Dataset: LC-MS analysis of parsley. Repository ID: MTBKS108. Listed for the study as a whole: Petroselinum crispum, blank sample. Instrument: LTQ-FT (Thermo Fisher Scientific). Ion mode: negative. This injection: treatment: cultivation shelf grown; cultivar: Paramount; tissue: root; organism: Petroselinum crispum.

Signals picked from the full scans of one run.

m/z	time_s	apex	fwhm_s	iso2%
1108.9722	745	1.6e4	21	-
976.7964	745	1.5e4	6	-
963.5443	745	1.2e4	43	-
848.1650	746	4.3e4	12	-
637.1949	746	3.6e4	9	-
689.1911	746	3.3e4	7	-
1097.3281	746	3.1e4	12	-
636.1994	746	3.0e4	10	-
650.1186	746	2.8e4	9	-
804.2302	746	2.6e4	6	-
1245.4049	746	2.5e4	9	-
1154.2902	746	2.4e4	5	-
1043.3100	746	2.1e4	9	-
917.2633	746	1.8e4	7	-
345.4649	746	1.8e4	10	-
368.4959	746	1.3e4	16	-
1143.2589	746	1.2e4	6	-
272.0624	748	6.6e4	19	-
223.0461	748	4.9e4	16	-
165.0400	748	3.0e4	14	-
789.6176	748	1.7e4	10	-
706.2417	748	1.7e4	12	-
732.2523	748	1.5e4	11	-
1141.3673	748	1.4e4	9	-
1206.2623	748	1.3e4	6	-
564.1420	750	2.8e4	11	-
113.2333	750	2.7e4	11	-
1009.2277	750	1.6e4	15	-
1011.2434	750	1.3e4	20	-
1183.3887	752	7.0e4	13	-
727.2152	752	6.0e4	15	-
1173.3824	752	5.5e4	11	18
566.1671	752	4.2e4	13	-
165.0401	752	3.5e4	19	-
842.1834	752	1.3e4	14	-
770.1613	754	4.7e4	16	-
345.1041	754	3.1e4	19	-
768.0609	754	2.5e4	16	-
165.0407	754	2.1e4	17	-
1274.3332	754	1.7e4	11	-
1021.3340	754	1.3e4	12	-
812.1722	754	1.2e4	19	-
711.2203	755	6.1e4	22	-
331.0882	755	3.2e4	12	-
780.1687	755	1.4e4	18	-
509.1726	760	4.5e4	25	-
338.0778	760	1.8e4	11	-
339.0741	762	6.5e4	11	-
355.1054	762	4.1e4	13	-
507.0720	762	3.4e4	15	-
353.0897	762	2.9e4	13	-
327.1270	762	1.9e4	13	-
519.1793	762	1.8e4	13	-
551.1833	764	2.2e4	13	-
811.2361	764	1.4e4	17	-
309.0632	764	1.3e4	11	-
859.2804	768	7.1e4	8	-
439.0861	768	6.5e4	8	-
517.1639	768	6.3e4	8	-
439.0763	768	6.0e4	10	-
716.2107	768	5.7e4	8	-
579.1780	768	5.2e4	8	-
565.1626	768	4.1e4	8	-
650.1187	768	3.1e4	10	-
376.1097	768	1.7e4	17	-
1074.3283	770	6.5e4	8	-
773.2209	770	6.2e4	8	-
951.3051	770	5.5e4	8	-
1300.4581	770	4.1e4	8	-
639.1993	770	3.5e4	10	-
487.1785	770	3.3e4	10	-
746.2403	770	3.0e4	11	-
432.1078	770	2.8e4	60	-
274.1045	770	2.8e4	8	-
1242.4064	770	2.1e4	8	-
434.1150	770	2.0e4	6	-
789.6030	770	1.5e4	15	-
404.0938	772	5.1e4	24	-
903.2690	772	4.8e4	8	-
1430.4580	772	4.7e4	10	-
1241.9046	772	4.0e4	8	-
1245.3897	772	3.3e4	8	-
1070.8443	772	3.1e4	10	-
903.7707	772	2.6e4	8	-
404.0901	772	2.3e4	22	-
481.7809	772	1.3e4	10	-
697.2053	774	2.2e4	30	-
387.1059	774	1.6e4	18	-
368.4998	774	1.5e4	14	-
563.1466	774	1.4e4	13	-
746.2006	776	5.5e4	28	-
404.1157	776	2.9e4	20	107
1381.7829	776	2.5e4	14	-
404.1776	776	1.3e4	15	-
345.4567	776	1.3e4	13	-
404.0293	776	1.3e4	22	-
404.1117	778	6.4e4	22	49
516.9766	778	5.2e4	48	-
387.1077	778	3.1e4	18	-
674.4885	778	2.8e4	44	-
845.0857	778	2.8e4	48	-
402.0892	778	2.4e4	24	-
671.9693	778	2.4e4	46	-
552.7282	778	2.0e4	11	-
520.3412	778	1.8e4	46	-
343.1134	778	1.6e4	22	-
404.1197	778	1.6e4	20	-
921.2020	778	1.6e4	13	-
368.4882	778	1.4e4	20	-
404.0830	778	1.3e4	20	-
405.3183	778	1.3e4	24	-
517.7206	780	6.2e4	50	-
614.7444	780	6.2e4	50	-
561.1995	780	5.0e4	48	-
677.0271	780	4.9e4	46	-
673.2264	780	3.5e4	46	-
518.4666	780	3.5e4	46	-
563.8380	780	3.3e4	54	-
839.1726	780	3.1e4	44	-
483.7244	780	2.8e4	48	-
1348.9409	780	2.6e4	44	-
145.8491	780	2.4e4	9	-
841.1343	780	2.3e4	46	-
480.4942	780	2.3e4	44	-
482.4272	780	2.1e4	13	-
480.8153	780	1.8e4	46	-
520.0905	780	1.7e4	38	-
844.0947	780	1.6e4	35	-
527.0761	780	1.4e4	22	-
425.1914	780	1.4e4	14	-
686.2334	780	1.3e4	20	-
564.2800	780	1.3e4	54	-
560.3255	782	4.5e4	48	-
729.1990	782	3.3e4	27	-
535.1519	782	3.0e4	24	-
614.1379	782	2.9e4	14	-
552.7201	782	2.4e4	22	-
377.0859	782	2.4e4	22	-
683.2095	782	2.1e4	29	-
404.1178	782	2.1e4	20	-
728.2186	782	1.8e4	23	-
404.0853	782	1.3e4	22	-
729.2749	782	1.3e4	30	-
405.0963	782	1.3e4	20	-
562.9557	784	6.3e4	50	-
967.4310	784	5.5e4	44	-
552.7480	784	3.2e4	18	-
482.1040	784	2.6e4	46	-
560.7621	784	2.5e4	44	-
729.2605	784	2.3e4	29	-
517.3484	784	2.0e4	48	-
368.5008	784	1.6e4	36	-
345.4680	784	1.6e4	27	-
921.2338	784	1.5e4	14	-
325.1485	784	1.3e4	31	-
964.8369	786	6.5e4	44	-
750.2111	786	5.9e4	50	-
962.2563	786	5.8e4	44	-
1120.6273	786	4.7e4	46	-
959.6895	786	4.7e4	44	-
1124.1285	786	4.4e4	46	-
1127.6518	786	4.0e4	46	-
1122.3754	786	3.8e4	46	-
610.5714	786	3.5e4	46	-
1125.8874	786	3.1e4	46	-
613.6958	786	2.7e4	50	-
615.7967	786	2.5e4	48	-
559.4541	786	2.5e4	46	-
385.0987	786	2.5e4	28	-
840.1523	786	2.1e4	32	-
518.0934	786	2.1e4	46	-
450.5074	786	2.1e4	48	-
561.6376	786	2.0e4	48	-
562.5157	786	1.9e4	46	-
520.2158	786	1.7e4	42	-
968.3127	786	1.6e4	19	-
960.9707	786	1.5e4	48	-
520.9691	786	1.5e4	50	-
1118.8852	786	1.4e4	50	-
745.5476	786	1.2e4	50	-
675.7554	788	3.5e4	50	-
846.0795	788	2.9e4	48	-
729.1924	788	2.7e4	28	-
520.7179	788	2.2e4	48	-
552.7339	788	2.1e4	32	-
426.1256	788	2.1e4	30	-
751.7790	788	2.0e4	40	-
368.4936	788	1.8e4	21	-
533.1366	788	1.7e4	36	-
1108.9995	788	1.6e4	28	-
559.8897	788	1.6e4	48	-
729.1819	788	1.5e4	28	-
517.5963	788	1.4e4	36	-
448.5416	788	1.3e4	38	-
448.2624	788	1.3e4	48	-
731.2139	788	1.2e4	22	-
957.1366	788	1.2e4	40	-
1367.4640	790	6.4e4	24	33
727.2148	790	5.8e4	28	-
672.2000	790	5.3e4	19	-
